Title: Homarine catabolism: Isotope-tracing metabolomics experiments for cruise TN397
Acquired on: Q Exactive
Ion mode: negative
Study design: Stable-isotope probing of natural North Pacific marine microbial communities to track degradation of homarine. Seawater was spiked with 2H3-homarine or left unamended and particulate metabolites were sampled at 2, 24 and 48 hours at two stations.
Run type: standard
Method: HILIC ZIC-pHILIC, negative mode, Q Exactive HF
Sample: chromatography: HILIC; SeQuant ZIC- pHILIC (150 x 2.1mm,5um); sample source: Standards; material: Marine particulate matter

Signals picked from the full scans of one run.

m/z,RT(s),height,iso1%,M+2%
137.0460,103,1.3e5,-,-
126.0664,103,1.2e5,-,-
138.0301,103,1.2e5,-,-
119.0479,103,1.2e5,-,-
112.0506,103,1.2e5,-,-
178.0616,103,1.2e5,-,-
139.0617,103,1.2e5,-,-
230.1047,103,1.2e5,-,-
207.0887,103,1.1e5,-,-
115.0503,103,1.1e5,-,-
164.0935,103,1.1e5,-,-
178.0730,103,1.0e5,-,-
217.0843,103,1.0e5,-,-
176.0936,103,9.9e4,-,-
141.0661,103,9.6e4,-,-
239.1058,103,9.5e4,-,-
193.0728,103,9.3e4,-,-
231.1001,103,7.9e4,-,-
114.0551,103,7.9e4,-,-
164.0573,103,7.3e4,-,-
177.0413,103,7.1e4,-,-
85.0032,103,7.0e4,-,-
149.0541,103,6.7e4,-,-
199.0623,103,6.0e4,-,-
226.0735,103,5.7e4,-,-
107.0604,103,5.6e4,-,-
131.0705,104,1.6e5,-,-
177.0916,104,9.7e4,-,-
119.0605,105,1.8e5,-,-
273.0984,105,8.3e4,-,-
115.0140,105,5.5e4,-,-
171.0670,106,5.8e5,-,-
186.0781,106,4.6e5,-,-
111.0190,106,2.9e5,-,-
162.0778,106,2.8e5,-,-
198.0783,106,2.7e5,-,-
174.0780,106,2.0e5,-,-
187.0620,106,2.0e5,-,-
173.0463,106,1.8e5,-,-
135.0303,106,1.4e5,-,-
164.0459,106,1.4e5,-,-
95.0604,106,1.4e5,-,-
146.0464,106,1.2e5,-,-
119.0354,106,1.2e5,-,-
196.0626,106,1.1e5,-,-
169.0513,106,1.1e5,-,-
158.0717,106,1.0e5,-,-
189.0891,106,8.7e4,-,-
137.0712,106,7.5e4,-,-
223.0738,106,7.3e4,-,-
97.0033,106,7.3e4,-,-
128.0093,106,6.2e4,-,-
197.1182,106,5.0e4,-,-
96.0557,106,4.9e5,-,-
175.0620,106,4.2e5,-,-
173.0827,106,3.8e5,-,-
134.0715,106,3.4e5,-,-
172.0623,106,3.2e5,-,-
161.0462,106,2.6e5,-,-
104.0244,106,2.5e5,-,-
160.0510,106,2.4e5,-,-
148.0621,106,2.2e5,-,-
225.0893,106,2.0e5,-,-
200.0939,106,1.9e5,-,-
147.0839,106,1.9e5,-,-
184.0624,106,1.7e5,-,-
185.0828,106,1.6e5,-,-
183.0672,106,1.5e5,-,-
188.0574,106,1.4e5,-,-
80.0243,106,1.4e5,-,-
188.0936,106,1.4e5,-,-
123.0190,106,1.3e5,-,-
215.1048,106,1.3e5,-,-
147.0305,106,1.3e5,-,-
201.0891,106,1.2e5,-,-
240.0435,106,1.2e5,-,-
176.0824,106,1.1e5,-,-
199.0735,106,1.1e5,-,-
211.0736,106,1.0e5,-,-
99.0553,106,9.9e4,-,-
148.0701,106,9.8e4,-,-
117.0448,106,9.1e4,-,-
152.0823,106,9.1e4,-,-
179.0935,106,8.4e4,-,-
108.0445,106,7.6e4,-,-
141.0006,106,7.2e4,-,-
147.0556,106,6.5e4,-,-
61.0095,106,6.1e4,-,-
134.0463,106,5.9e4,-,-
188.0825,106,5.8e4,-,-
61.0167,108,4.8e5,-,-
129.0912,108,2.4e5,-,-
244.1195,108,1.1e5,-,-
123.0441,108,7.2e4,-,-
187.0982,108,5.6e4,-,-
106.0597,108,4.6e4,-,-
201.1129,110,1.6e5,-,-
116.9334,110,4.3e4,-,-
215.0924,111,4.7e5,12,-
213.1131,111,1.1e5,-,-
217.0717,112,5.3e5,-,-
115.0027,112,5.1e4,-,-
129.0449,112,4.6e4,-,-
206.0465,112,4.4e4,-,-
110.0431,113,1.5e5,-,-
117.0547,113,6.8e4,-,-
61.0053,113,6.8e4,-,-
96.0192,113,6.2e4,-,-
131.0605,113,4.3e4,-,-
257.1155,113,4.1e4,-,-
239.1402,114,6.6e4,-,-
151.0699,114,5.7e4,-,-
159.0306,114,4.4e4,-,-
203.0928,115,1.4e5,-,-
61.0269,115,9.5e4,-,-
146.9652,115,6.8e4,-,-
238.1278,115,5.2e4,-,-
80.0107,115,4.5e4,-,-
159.0479,116,7.0e4,-,-
127.0577,117,4.6e5,-,-
231.0874,118,4.3e5,-,-
83.0127,118,2.3e5,-,-
78.9178,118,1.5e5,-,-
103.0390,118,8.5e4,-,-
94.0368,119,5.1e5,-,-
61.0174,119,3.1e5,-,-
80.9157,119,2.1e5,-,-
149.0270,119,1.8e5,-,-
191.0380,119,8.2e4,-,-
227.1168,119,5.1e4,-,-
213.0731,119,9.3e4,-,-
275.1141,119,9.2e4,-,-
287.0778,120,3.2e5,-,-
153.0187,120,8.0e4,-,-
191.0711,121,2.7e5,-,-
221.1547,121,6.1e4,-,-
147.0114,121,5.5e4,-,-
61.0167,122,5.2e5,-,-
210.0594,122,7.7e4,-,-
193.0727,122,7.0e4,-,-
96.0193,122,5.1e4,-,-
241.0844,122,5.1e4,-,-
61.0019,123,2.2e5,-,-
61.9982,123,1.5e5,-,-
211.0736,123,6.2e4,-,-
171.0115,125,1.4e5,-,-
137.0542,125,5.9e4,-,-
129.0449,125,5.4e4,-,-
116.0344,125,5.0e4,-,-
107.0605,125,4.2e4,-,-
201.0767,127,3.3e5,13,-
121.0591,127,8.2e4,-,-
154.0615,127,5.2e4,-,-
164.0571,127,5.0e4,-,-
138.0300,128,9.5e4,-,-
61.0064,128,8.4e4,-,-
176.0825,128,7.1e4,-,-
61.0100,128,6.5e4,-,-
205.0730,128,4.1e4,-,-
122.0544,129,6.3e4,-,-
93.0277,129,6.3e4,-,-
229.0718,130,1.4e5,-,-
112.9845,130,5.2e4,-,-
238.1280,130,5.0e4,-,-
271.0828,131,1.4e5,-,-
206.0822,132,1.9e5,-,-
135.0444,132,9.5e4,-,-
148.0110,132,7.9e4,-,-
172.0702,132,7.6e4,-,-
115.0139,132,7.3e4,-,-
158.0545,132,5.8e4,-,-
80.0243,132,8.3e4,-,-
189.0890,132,7.5e4,-,-
83.0433,132,6.5e4,-,-
93.0003,133,2.1e5,-,-
74.9896,133,1.3e5,-,-
93.0185,133,7.3e4,-,-
61.0360,134,1.5e5,-,-
160.0067,134,1.2e5,-,-
61.0166,135,5.4e5,-,-
71.0127,135,4.2e5,-,-
61.1149,135,3.6e5,-,-
94.0400,135,1.4e5,-,-
61.0043,135,1.2e5,-,-
227.1115,135,8.2e4,-,-
237.1245,136,5.1e5,-,-
61.0175,136,4.7e5,-,-
269.0672,136,3.0e5,-,-
143.0706,136,2.7e5,-,-
117.0182,136,1.5e5,-,-
63.9995,136,1.3e5,-,-
61.0270,136,1.3e5,-,-
117.0547,136,1.1e5,-,-
214.0806,136,1.0e5,-,-
128.0344,136,9.9e4,-,-
129.0912,136,8.4e4,-,-
137.0712,136,6.9e4,-,-
122.0350,137,5.5e5,-,-
83.0127,137,4.5e5,-,-
150.0265,137,2.2e5,-,-
205.0720,137,1.3e5,-,-
129.0548,137,1.3e5,-,-
179.0570,137,1.1e5,-,-
174.0667,137,1.1e5,-,-
151.0505,137,9.5e4,-,-
137.0460,137,8.9e4,-,-
159.0305,137,8.9e4,-,-
170.9963,137,8.0e4,-,-
115.0026,137,6.8e4,-,-
61.0018,138,3.7e5,-,-
115.0391,138,2.3e5,-,-
178.0617,138,7.4e4,-,-
74.9927,139,2.8e5,-,-
90.9702,139,1.8e5,-,-
193.0728,139,6.2e4,-,-
296.0826,141,7.5e4,-,-
218.1048,141,5.0e4,-,-
135.0498,143,5.0e4,-,-
281.0530,143,4.1e4,-,-
141.0007,145,5.8e4,-,-
336.3281,145,4.4e4,-,-
83.0433,147,5.3e4,-,-
124.0588,147,4.6e4,-,-
82.0287,147,5.2e5,-,-
191.0571,147,7.3e4,-,-
132.0376,147,7.1e4,-,-
116.0344,147,4.7e4,-,-
97.0033,147,4.2e4,-,-
115.0139,149,5.3e4,-,-
206.0466,149,4.9e4,-,-
128.0092,149,4.6e4,-,-
96.0192,149,4.2e4,-,-
125.0347,150,5.6e5,-,-
91.0389,150,5.5e4,-,-
199.0621,150,5.3e4,-,-
123.0303,150,4.9e4,-,-
172.0704,150,4.8e4,-,-
293.1766,151,4.9e4,-,-
210.0593,152,6.4e4,-,-
68.0243,154,6.4e4,-,-
166.0618,155,6.5e4,-,-
223.0737,155,5.0e4,-,-
61.0367,156,7.4e4,-,-
95.9750,157,5.7e4,-,-
61.0050,158,6.7e4,-,-
61.0012,160,3.4e5,-,-
138.0188,160,6.9e4,-,-
176.0937,160,4.9e4,-,-
134.0463,160,3.0e5,-,-
61.0270,161,8.9e4,-,-
122.0350,162,4.5e5,-,-
148.0697,162,4.3e4,-,-
229.0847,163,4.7e4,-,-
117.0547,164,4.8e5,9,-
337.9067,166,8.6e4,-,-
93.0196,166,5.0e4,-,-
96.0193,166,4.9e4,-,-
336.3277,166,4.6e4,-,-
114.9353,167,1.1e5,-,-
80.0243,167,7.4e4,-,-
61.0272,167,6.9e4,-,-
154.0615,167,5.5e4,-,-
103.0292,167,4.5e4,-,-
126.0381,168,2.1e5,-,-
263.0654,169,5.0e4,-,-
122.0350,170,4.7e5,-,-
170.0467,170,4.6e4,-,-
119.0479,171,5.2e4,-,-
293.1765,171,5.2e4,-,-
128.0093,171,4.8e4,-,-
452.1715,171,4.8e4,-,-
91.0389,171,4.3e4,-,-
121.0286,172,2.7e5,-,-
61.0175,172,2.4e5,-,-
116.9335,172,4.9e4,-,-
95.9750,172,4.6e4,-,-
159.0306,172,4.1e4,-,-
61.0166,173,5.9e5,-,-
279.0570,173,5.4e4,-,-
221.1547,173,4.6e4,-,-
61.0270,174,1.0e5,-,-
68.0243,174,7.7e4,-,-
61.0034,175,2.0e5,-,-
277.0601,175,1.1e5,-,-
285.0733,175,7.3e4,-,-
241.0832,176,6.0e5,11,-
304.0791,176,2.7e5,-,-
239.1401,176,5.7e4,-,-
80.0107,176,4.8e4,-,-
137.0712,177,5.3e4,-,-
108.0447,177,5.3e4,-,-
123.0303,181,5.0e4,-,-
113.0598,182,1.1e5,-,-
143.0705,182,5.8e4,-,-
99.0553,182,5.0e4,-,-
218.1048,182,5.0e4,-,-
126.0305,182,4.7e4,-,-
129.0297,183,6.2e4,-,-
126.0381,183,2.0e5,-,-
263.0653,183,5.6e4,-,-
112.0142,185,4.4e4,-,-
160.0702,186,4.9e4,-,-
135.0384,186,4.8e4,-,-
95.9750,186,4.3e4,-,-
61.0167,187,3.8e5,-,-
223.0739,187,6.1e4,-,-
158.0545,191,4.5e4,-,-
134.0545,192,6.4e4,-,-
88.0474,193,4.9e4,-,-
157.0117,193,4.4e4,-,-
61.0175,193,3.4e5,-,-
182.0468,193,7.7e4,-,-
119.0435,193,5.8e4,-,-
172.0705,193,5.4e4,-,-
187.0815,193,4.6e4,-,-
213.0892,194,1.5e5,-,-
117.0198,194,1.1e5,-,-
80.0107,194,4.8e4,-,-
199.0622,194,4.4e4,-,-
80.0243,195,7.9e4,-,-
223.0738,195,6.6e4,-,-
152.0822,195,6.6e4,-,-
170.0467,195,6.5e4,-,-
164.0653,195,5.4e4,-,-
131.0606,195,4.9e4,-,-
143.0818,195,4.5e4,-,-
172.0511,195,4.4e4,-,-
146.9653,196,4.5e4,-,-
230.1048,197,7.0e4,-,-
251.1053,197,4.4e4,-,-
203.0565,198,4.8e4,-,-
215.1048,199,5.1e4,-,-
229.0845,201,4.5e4,-,-
108.0557,203,5.6e5,-,-
61.0023,203,2.5e5,-,-
93.0194,203,1.4e5,-,-
215.0741,203,1.1e5,-,-
214.0804,203,1.1e5,-,-
166.0617,203,1.0e5,-,-
61.0094,203,7.6e4,-,-
178.0729,203,7.1e4,-,-
137.0541,203,6.8e4,-,-
149.0350,203,6.2e4,-,-
239.1402,203,6.1e4,-,-
148.0700,203,6.1e4,-,-
85.0032,203,5.7e4,-,-
176.0460,203,5.2e4,-,-
158.0076,203,2.5e5,-,-
210.0594,203,2.0e5,-,-
96.0193,203,7.2e4,-,-
95.9750,203,6.2e4,-,-
180.0774,203,5.0e4,-,-
68.0243,204,1.5e5,-,-
94.0036,204,1.1e5,-,-
139.0699,204,7.7e4,-,-
221.1548,204,5.8e4,-,-
115.0140,204,4.3e4,-,-
66.0166,205,7.2e4,-,-
116.0344,205,6.9e4,-,-
147.0557,205,6.9e4,-,-
103.0291,205,4.9e4,-,-
213.0737,206,1.1e5,-,-
112.0142,206,8.9e4,-,-
125.0711,206,8.7e4,-,-
137.0712,206,6.6e4,-,-
115.0026,206,5.5e4,-,-
227.0977,206,4.6e4,-,-
61.0367,207,6.5e4,-,-
293.1765,207,5.1e4,-,-
124.0507,209,5.9e5,-,-
74.9927,209,2.1e5,-,-
79.0290,209,1.4e5,-,-
164.0653,209,9.1e4,-,-
141.0661,209,8.7e4,-,-
227.1051,209,8.5e4,-,-
215.1048,209,7.6e4,-,-
119.0479,209,7.1e4,-,-
242.1048,209,5.8e4,-,-
192.0888,209,5.0e4,-,-
92.0495,210,9.8e4,-,-
61.0271,210,8.5e4,-,-
224.0942,210,7.1e4,-,-
252.1008,210,5.0e4,-,-
149.0543,212,7.8e4,-,-
97.0033,212,6.4e4,-,-
199.0621,212,4.8e4,-,-
293.1765,213,6.4e4,-,-
160.0703,213,5.7e4,-,-
129.0298,213,5.7e4,-,-
266.1164,213,4.5e4,-,-
187.0814,213,4.4e4,-,-
108.0324,213,5.5e4,-,-
157.0115,214,5.8e4,-,-
172.0705,214,5.1e4,-,-
124.0507,215,5.5e5,-,-
80.0243,215,8.8e4,-,-
248.7666,215,5.8e4,-,-
238.1280,215,4.4e4,-,-
61.0175,216,4.6e5,-,-
148.0621,217,2.3e5,-,-
